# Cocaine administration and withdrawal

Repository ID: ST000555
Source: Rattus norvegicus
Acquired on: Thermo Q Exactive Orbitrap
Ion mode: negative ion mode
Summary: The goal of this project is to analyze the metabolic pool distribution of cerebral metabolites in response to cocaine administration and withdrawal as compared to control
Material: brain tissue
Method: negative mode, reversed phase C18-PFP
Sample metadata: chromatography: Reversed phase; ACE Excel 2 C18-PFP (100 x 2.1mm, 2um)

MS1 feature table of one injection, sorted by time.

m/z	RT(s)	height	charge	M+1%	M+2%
920.1	352	1.0e4	-	-	-
985.0	352	9.3e3	-	-	-
711.8	352	8.4e3	-	-	-
855.0	352	8.0e3	-	-	-
925.7	352	7.5e3	-	-	-
970.4	352	7.3e3	-	-	-
750.5	352	7.0e3	-	-	-
384.2	352	5.7e3	-	-	-
891.4	353	3.9e4	-	-	-
747.6	353	3.1e4	-	-	-
924.2	353	3.0e4	-	-	-
837.2	353	1.9e4	-	-	-
656.9	353	1.7e4	-	-	-
931.3	353	1.6e4	-	-	-
928.3	353	1.3e4	-	-	-
886.5	353	1.3e4	-	-	-
627.3	353	1.1e4	-	-	-
853.4	353	1.1e4	-	-	-
343.4	353	1.1e4	-	-	-
927.2	353	1.0e4	-	-	-
936.1	353	9.9e3	-	-	-
851.3	353	9.2e3	-	-	-
584.6	353	7.7e3	-	-	-
508.6	353	6.4e3	-	-	-
638.3	353	6.3e3	-	-	-
921.8	353	6.2e3	-	-	-
763.5	353	5.7e3	-	-	-
897.4	353	2.4e4	-	-	-
914.3	353	1.7e4	-	-	-
945.3	353	1.6e4	-	-	-
940.3	353	1.4e4	1	46	-
845.8	353	1.3e4	-	-	-
913.4	353	1.2e4	-	-	-
972.8	353	1.2e4	-	-	-
906.0	353	1.1e4	-	-	-
844.1	353	9.8e3	-	-	-
998.3	353	9.3e3	-	-	-
933.1	353	9.1e3	-	-	-
963.3	353	8.5e3	-	-	-
749.6	353	8.1e3	-	-	-
